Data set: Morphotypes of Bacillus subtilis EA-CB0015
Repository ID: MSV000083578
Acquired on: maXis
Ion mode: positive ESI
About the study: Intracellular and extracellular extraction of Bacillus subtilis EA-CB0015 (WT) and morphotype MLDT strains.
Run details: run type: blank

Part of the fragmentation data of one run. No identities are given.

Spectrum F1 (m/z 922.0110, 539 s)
- abundant (50-100%): 922.019
- less abundant (10-50%): 753.460 789.986
- low abundance (0-10%): 164.914 165.106 181.095 182.133 191.072 198.975 199.977 240.091 258.883 263.128 311.904 321.089 355.069 371.104 394.384 395.154 501.128 537.015 537.109 550.359 551.498 559.454 751.410 754.454 754.490

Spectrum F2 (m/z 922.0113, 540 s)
- abundant (50-100%): 922.011
- less abundant (10-50%): 198.973 223.059 753.461
- low abundance (0-10%): 144.991 146.067 191.073 193.104 194.984 216.986 223.097 246.983 247.172 265.096 282.825 284.817 289.147 343.234 394.985 438.229 475.257 486.066 523.474 537.476 551.518 552.504 622.311 754.478

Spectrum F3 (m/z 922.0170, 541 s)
- abundant (50-100%): 922.011
- less abundant (10-50%): 753.469 789.973
- low abundance (0-10%): 95.087 119.090 163.116 190.872 190.904 193.081 198.973 203.079 203.992 231.102 295.016 341.040 368.743 399.032 415.061 447.026 490.193 518.975 523.470 537.048 537.498 552.512 780.372 783.173

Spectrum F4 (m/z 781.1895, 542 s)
- abundant (50-100%): 781.189
- less abundant (10-50%): 285.009 299.060 300.059 355.068 356.069 357.069 359.028 360.022
- low abundance (0-10%): 167.054 223.062 224.066 225.046 225.059 239.097 286.010 287.006 301.060 358.066 361.027 362.027 371.097 372.096 373.095 374.098 430.087 431.082 537.484

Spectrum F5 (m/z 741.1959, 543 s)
- abundant (50-100%): 167.055 299.060 359.028
- less abundant (10-50%): 195.003 198.973 225.045 239.096 240.094 281.051 285.009 300.061 301.060 344.973 360.025 361.027 415.039
- low abundance (0-10%): 149.045 168.056 211.208 227.040 341.020 355.069 416.044 417.042 523.473 524.466 551.502 739.457

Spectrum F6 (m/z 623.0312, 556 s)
- abundant (50-100%): 540.006 623.032
- less abundant (10-50%): 331.952 351.961 393.969 413.979 415.972 455.985 475.992 477.988 541.009 558.017
- low abundance (0-10%): 125.993 269.937 274.932 287.948 289.944 290.928 291.939 329.959 333.943 349.965 353.958 373.963 391.974 457.980 478.986 559.016

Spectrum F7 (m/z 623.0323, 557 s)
- abundant (50-100%): 540.006 623.033
- less abundant (10-50%): 289.943 331.952 393.968 413.978 415.971 455.986 475.992 477.987 541.007 558.016
- low abundance (0-10%): 125.994 168.003 245.936 269.934 287.950 291.938 329.954 333.945 349.962 351.959 352.942 353.956 373.965 391.975 395.963 457.987

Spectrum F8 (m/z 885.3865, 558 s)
- abundant (50-100%): 195.002
- less abundant (10-50%): 715.513 717.467
- low abundance (0-10%): 120.966 137.129 182.005 194.089 198.976 231.102 231.135 237.144 239.120 242.012 253.252 258.910 263.085 274.111 277.132 379.193 381.290 443.956 461.231 482.225 523.463 551.514 645.465 717.434 718.458

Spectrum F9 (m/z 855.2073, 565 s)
- abundant (50-100%): 299.061 355.066 855.201
- less abundant (10-50%): 167.056 223.061 225.060 226.048 285.014 288.002 298.902 300.062 301.058 303.013 356.074 357.067 358.047 358.071 359.029 359.075 360.025 361.024 371.097 373.090 431.084
- low abundance (0-10%): 287.003 288.900 302.055 429.094

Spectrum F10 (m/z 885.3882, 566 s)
- abundant (50-100%): 195.004
- less abundant (10-50%): 164.009 717.467
- low abundance (0-10%): 175.067 194.097 196.006 209.067 217.107 277.133 298.891 338.119 361.027 385.181 407.953 449.271 523.470 526.511 537.470 551.242 553.211 559.459 635.004 715.469 718.471 739.471 740.485 767.479 786.958

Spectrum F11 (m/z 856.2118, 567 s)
- abundant (50-100%): 856.211
- less abundant (10-50%): 223.063 299.062 300.066 301.053 302.056 355.069 356.068 357.065 358.065 359.029 359.062 360.026 361.025 372.096 373.094
- low abundance (0-10%): 167.059 190.906 195.005 225.058 226.047 243.878 285.006 286.005 287.001 374.073 429.091 431.085

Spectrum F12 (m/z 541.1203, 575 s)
- abundant (50-100%): 541.122
- less abundant (10-50%): 167.056 169.057 256.267 282.277 283.287 300.058 301.055
- low abundance (0-10%): 99.084 121.066 123.054 135.114 165.086 196.976 225.041 227.034 257.267 263.123 267.120 283.252 284.282 285.032 299.061 302.058 311.295 344.990 371.177 499.254

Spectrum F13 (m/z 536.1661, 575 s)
- abundant (50-100%): 282.276 299.061
- less abundant (10-50%): 167.057 239.096 281.054 281.294 283.279 300.061
- low abundance (0-10%): 123.121 168.066 223.058 225.039 226.896 279.131 282.043 300.021 301.063 309.102 318.788 326.966 336.799 344.973 345.972 359.031 365.166 381.797 408.794 415.038

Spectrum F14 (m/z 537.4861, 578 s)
- abundant (50-100%): 282.279
- less abundant (10-50%): 137.137 253.039 256.261 281.290 283.277 284.294 299.057 309.102 319.800 336.799 365.166 381.802
- low abundance (0-10%): 111.119 115.937 158.079 167.056 198.088 236.057 280.121 307.108 318.786 344.962 354.814 371.152 408.769 426.810 480.348

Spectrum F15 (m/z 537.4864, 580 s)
- abundant (50-100%): 282.276
- less abundant (10-50%): 281.297 283.283 299.302 309.101 336.802 354.817 381.798 408.783 537.484
- low abundance (0-10%): 95.081 109.105 167.057 197.081 223.061 238.099 256.271 271.054 284.296 307.116 311.281 363.164 363.787 364.785 375.190 426.790 444.803 489.817

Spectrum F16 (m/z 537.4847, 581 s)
- abundant (50-100%): 282.277
- less abundant (10-50%): 95.090 123.120 283.275 299.307 309.099 444.809
- low abundance (0-10%): 109.093 161.128 173.017 182.022 237.116 238.122 251.083 262.858 281.294 299.063 311.291 318.783 336.803 363.788 364.794 365.164 371.163 381.797 426.790 448.958 537.477

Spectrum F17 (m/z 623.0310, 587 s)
- abundant (50-100%): 540.005 623.033
- less abundant (10-50%): 331.951 351.957 393.972 413.978 415.974 455.983 475.995 477.990 541.008 558.015
- low abundance (0-10%): 125.993 245.937 247.934 269.939 289.942 290.931 311.946 329.957 333.945 349.965 353.952 373.964 391.981 457.984 478.983 559.006

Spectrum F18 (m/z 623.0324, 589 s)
- abundant (50-100%): 540.004 623.031
- less abundant (10-50%): 289.937 331.952 351.958 393.967 413.974 415.970 455.984 475.990 477.989 541.008 558.016
- low abundance (0-10%): 125.990 204.973 270.979 287.942 291.934 292.924 349.961 353.955 354.938 373.959 395.962 416.955 478.980 495.999 559.020

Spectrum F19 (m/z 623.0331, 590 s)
- abundant (50-100%): 540.003 623.032
- less abundant (10-50%): 289.942 331.954 351.960 393.971 413.977 415.968 455.983 475.991 477.985 558.019 559.020
- low abundance (0-10%): 125.995 168.007 248.984 285.950 287.946 291.942 292.926 329.961 332.942 352.941 373.963 395.972 411.977 457.983 541.001

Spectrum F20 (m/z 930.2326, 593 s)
- abundant (50-100%): 355.068 356.070 357.067 930.225
- less abundant (10-50%): 167.056 195.005 223.059 225.054 285.009 287.007 299.061 300.057 301.054 303.014 358.059 359.028 360.025 361.026 371.095 372.100 373.098 375.084 430.094 431.083 432.091
- low abundance (0-10%): 281.050 302.058 374.085

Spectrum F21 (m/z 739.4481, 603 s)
- abundant (50-100%): 198.973 739.459
- less abundant (10-50%): 95.090 216.987 299.264 483.212 523.477 524.460 551.505
- low abundance (0-10%): 123.043 144.991 167.064 167.974 173.021 182.003 211.207 217.085 237.101 285.075 285.242 316.004 462.260 500.178 500.455 527.438 737.330 737.436 737.500

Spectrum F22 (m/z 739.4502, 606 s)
- abundant (50-100%): 198.975
- less abundant (10-50%): 216.987 523.466 739.449
- low abundance (0-10%): 123.124 127.151 175.033 193.076 197.080 199.971 211.086 237.109 239.229 259.049 295.142 299.265 301.209 313.276 341.265 363.190 383.170 466.241 551.500 559.526 569.315 587.244 736.399 736.453

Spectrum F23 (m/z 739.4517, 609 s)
- abundant (50-100%): 198.973
- less abundant (10-50%): 265.111 523.470 551.508 736.495 739.452
- low abundance (0-10%): 97.105 179.075 197.057 197.077 199.971 211.200 216.990 220.160 229.215 232.990 236.970 249.029 284.969 299.252 313.277 423.205 461.218 500.356 551.476 552.505 565.504 737.497

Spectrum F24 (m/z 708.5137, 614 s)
- abundant (50-100%): 495.266 551.330 607.392
- less abundant (10-50%): 195.002 439.205 496.271 497.275 537.473 552.336 607.319 608.390 663.464 664.477
- low abundance (0-10%): 115.965 190.953 219.133 221.108 239.238 293.105 297.119 325.118 410.226 440.206 495.142 538.505 663.401 665.450 673.373

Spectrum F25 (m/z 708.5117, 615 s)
- abundant (50-100%): 495.266 551.326 607.389
- less abundant (10-50%): 439.201 496.269 552.330 608.394 663.455 664.459
- low abundance (0-10%): 209.080 383.131 440.169 440.214 441.206 495.091 497.265 498.276 537.478 538.493 551.525 553.330 608.281 609.397 664.390 665.463 666.472 687.475

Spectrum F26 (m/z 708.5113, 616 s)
- abundant (50-100%): 495.263 551.328 607.390
- less abundant (10-50%): 439.201 496.267 552.331 608.394 663.453 664.456
- low abundance (0-10%): 363.172 383.137 440.202 495.167 497.272 537.485 551.241 553.334 609.398 663.352 665.463

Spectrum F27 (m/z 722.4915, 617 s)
- abundant (50-100%): 685.435
- less abundant (10-50%): 495.264 551.328 552.333 607.390
- low abundance (0-10%): 195.000 198.975 439.203 440.204 496.263 497.277 553.341 608.392 609.396 663.456 664.463 685.270 686.431 703.450

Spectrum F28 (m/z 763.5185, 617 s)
- abundant (50-100%): 101.075
- less abundant (10-50%): 98.076 102.130 195.003
- low abundance (0-10%): 97.080 102.079 176.995 194.042 198.974 209.082 253.130 274.074 291.153 299.264 309.162 313.159 321.240 327.146 352.220 356.137 409.077 410.966 489.329 495.284 588.509 593.546 607.376 664.339

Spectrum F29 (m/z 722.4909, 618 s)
- abundant (50-100%): 685.433
- less abundant (10-50%): 495.263 496.268 551.326 552.330 607.393
- low abundance (0-10%): 195.003 197.007 198.972 211.201 223.091 383.135 439.204 440.208 497.266 498.286 551.219 551.505 553.318 607.309 608.392 609.396 663.449 664.454 666.477 686.442

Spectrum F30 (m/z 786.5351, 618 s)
- abundant (50-100%): 124.090
- less abundant (10-50%): 125.087 195.003 495.272
- low abundance (0-10%): 95.093 123.093 123.120 125.061 137.058 169.088 181.086 182.220 187.080 205.048 216.982 266.104 355.079 370.202 379.183 496.277 551.322 552.337 593.548 607.392 608.386 609.407 663.448 725.441

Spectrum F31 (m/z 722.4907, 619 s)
- abundant (50-100%): 685.438
- less abundant (10-50%): 495.264 551.326 607.391
- low abundance (0-10%): 123.120 132.990 181.086 195.003 198.972 221.112 225.110 231.123 285.064 339.186 355.240 392.248 439.205 451.148 495.207 496.267 551.508 552.322 552.498 608.405 663.452 664.451 685.331 686.448

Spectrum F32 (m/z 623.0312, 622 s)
- abundant (50-100%): 540.004 623.026
- less abundant (10-50%): 176.069 291.932 333.947 349.969 393.963 395.970 413.973 415.971 455.986 475.989 477.984 558.014 621.406
- low abundance (0-10%): 103.009 211.096 221.109 331.967 351.961 373.975 393.187 416.946 456.988 477.813 540.998 542.000 602.798

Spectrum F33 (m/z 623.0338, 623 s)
- abundant (50-100%): 477.988 540.006 623.026
- less abundant (10-50%): 267.935 287.942 289.947 331.953 333.946 351.959 393.974 394.970 415.969 455.984 475.993 541.006 542.008 558.023
- low abundance (0-10%): 102.026 107.068 254.928 285.959 290.922 292.920 340.354 395.973 413.969 457.987 496.002

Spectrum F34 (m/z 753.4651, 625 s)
- abundant (50-100%): 198.977 753.471
- less abundant (10-50%): 193.086 216.986 299.255 565.535
- low abundance (0-10%): 109.106 140.976 184.889 199.056 199.976 216.918 218.075 218.986 226.965 237.057 257.028 266.024 271.116 293.164 309.134 335.203 364.086 374.032 423.185 537.483 538.486 751.492

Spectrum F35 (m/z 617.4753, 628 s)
- abundant (50-100%): 559.515
- less abundant (10-50%): 560.518 615.574
- low abundance (0-10%): 186.951 201.016 207.109 211.087 231.020 233.151 233.911 251.085 283.238 333.203 379.941 398.133 475.972 540.002 551.255 560.205 561.464 561.507 561.575 574.374 614.327

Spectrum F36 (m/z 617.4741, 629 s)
- abundant (50-100%): 559.517
- less abundant (10-50%): 560.521 615.568
- low abundance (0-10%): 123.043 123.118 124.091 184.986 197.120 203.917 225.936 239.096 251.003 287.939 294.123 321.053 323.130 332.882 337.213 389.195 390.228 448.003 539.999 560.434 561.509

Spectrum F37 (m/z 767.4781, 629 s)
- abundant (50-100%): 198.974
- less abundant (10-50%): 551.508 559.522 767.482
- low abundance (0-10%): 101.073 121.104 181.090 192.075 216.984 223.092 230.109 233.083 239.093 279.084 293.166 309.141 343.163 417.124 429.269 435.345 489.256 511.238 527.029 551.479 552.504 560.529 693.433 708.162

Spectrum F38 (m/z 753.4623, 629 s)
- abundant (50-100%): 198.976
- less abundant (10-50%): 537.485 538.492 559.508 753.465
- low abundance (0-10%): 124.080 156.989 157.026 176.991 184.894 207.058 216.980 223.106 227.026 263.178 287.195 338.003 358.226 370.239 401.183 408.926 475.234 489.260 493.127 559.635 560.506 636.004 735.152

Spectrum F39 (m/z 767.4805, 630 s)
- abundant (50-100%): 198.974 767.478
- less abundant (10-50%): 109.080 216.984 489.257 551.502 559.516
- low abundance (0-10%): 95.088 101.074 123.045 193.086 195.069 205.125 226.874 226.951 235.087 239.237 251.067 301.264 307.056 381.041 409.008 477.107 552.508 593.501 598.296 657.987 707.050

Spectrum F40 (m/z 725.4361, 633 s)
- abundant (50-100%): 685.435 686.438
- less abundant (10-50%): 198.974 685.300 725.430
- low abundance (0-10%): 109.106 159.119 173.135 183.061 185.138 189.007 194.051 209.074 216.983 295.176 299.253 302.865 341.978 351.150 407.199 409.015 439.198 496.282 497.242 538.508 559.517 607.414 687.436

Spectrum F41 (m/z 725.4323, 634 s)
- abundant (50-100%): 685.434
- less abundant (10-50%): 198.975 686.439 725.427
- low abundance (0-10%): 109.107 151.080 163.076 176.996 200.986 216.984 225.217 226.943 249.116 254.270 267.110 287.165 307.149 383.205 439.154 496.272 497.224 501.235 510.474 552.504 608.389 661.382 664.440 687.459

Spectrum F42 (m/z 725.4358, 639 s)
- abundant (50-100%): 198.972 685.435
- less abundant (10-50%): 216.978 495.273 537.483 686.441 687.439 725.430
- low abundance (0-10%): 107.971 122.100 126.992 158.966 197.024 218.917 236.931 239.251 295.086 311.092 317.020 475.233 481.238 504.036 509.450 536.454 552.343 686.353 688.419 703.453

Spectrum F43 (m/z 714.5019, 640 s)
- abundant (50-100%): 195.004
- less abundant (10-50%): 164.007 523.476 551.500
- low abundance (0-10%): 115.040 120.969 123.034 123.121 139.067 160.089 165.052 181.080 194.976 213.110 261.048 287.071 313.137 361.311 395.021 424.152 429.238 522.664 524.473 559.458 573.481 647.006 647.554 657.459

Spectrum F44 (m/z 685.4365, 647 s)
- abundant (50-100%): 685.437
- low abundance (0-10%): 139.037 157.989 164.011 167.058 184.889 205.084 207.100 211.051 221.127 233.113 251.110 253.108 259.048 293.136 305.142 307.064 308.127 351.178 355.071 355.975 359.023 367.175 379.241 437.210 561.002 683.518

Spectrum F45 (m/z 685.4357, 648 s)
- abundant (50-100%): 685.435
- low abundance (0-10%): 121.104 123.051 132.991 153.100 175.032 177.993 191.005 251.125 269.061 271.088 273.047 283.116 285.011 299.067 315.145 321.154 331.172 351.219 352.142 359.017 360.021 363.286 367.099 517.410 542.472 609.408 628.536

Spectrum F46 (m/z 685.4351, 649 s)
- abundant (50-100%): 685.434
- low abundance (0-10%): 107.968 116.113 119.080 137.061 158.960 162.047 167.056 175.029 219.100 261.221 273.069 275.203 275.996 277.150 283.073 285.003 303.107 313.037 324.161 324.898 355.064 359.015 399.196 456.293 565.523 566.528 625.491

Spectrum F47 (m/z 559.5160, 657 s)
- abundant (50-100%): 559.514
- low abundance (0-10%): 106.973 123.045 170.036 176.042 217.136 219.001 232.109 246.062 251.064 260.050 270.172 277.143 288.112 295.074 295.106 297.979 301.068 333.167 375.147 402.171 433.253 457.278

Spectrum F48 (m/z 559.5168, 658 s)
- abundant (50-100%): 559.516
- low abundance (0-10%): 109.103 122.085 132.989 137.039 149.018 156.023 165.051 175.039 175.969 176.070 188.990 195.102 195.142 196.975 235.143 251.132 287.123 297.171 298.999 333.235 340.065 349.156 357.222 381.231 415.234 438.230 513.427

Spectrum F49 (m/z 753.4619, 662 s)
- abundant (50-100%): 198.975
- less abundant (10-50%): 181.079 216.987 753.468
- low abundance (0-10%): 104.012 123.043 132.988 133.985 175.038 176.067 199.986 209.076 279.122 280.878 299.123 301.211 308.112 409.221 469.169 475.239 487.271 497.218 537.489 538.526 635.216 685.438 709.392 751.450

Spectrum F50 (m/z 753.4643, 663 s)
- abundant (50-100%): 198.975 753.468
- low abundance (0-10%): 123.041 144.981 153.054 176.990 181.077 183.067 195.102 201.015 216.982 228.935 239.145 254.110 295.154 311.205 315.180 349.156 368.969 374.301 399.021 409.254 417.045 537.474 566.517 604.348 679.467 685.433

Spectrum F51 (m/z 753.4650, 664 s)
- abundant (50-100%): 198.974
- less abundant (10-50%): 216.983 753.474
- low abundance (0-10%): 95.091 193.079 199.946 207.094 211.982 218.043 223.096 226.951 229.006 256.991 267.155 273.105 277.141 286.964 299.054 312.072 321.139 329.168 335.155 389.170 409.216 461.226 537.483 538.507 707.450
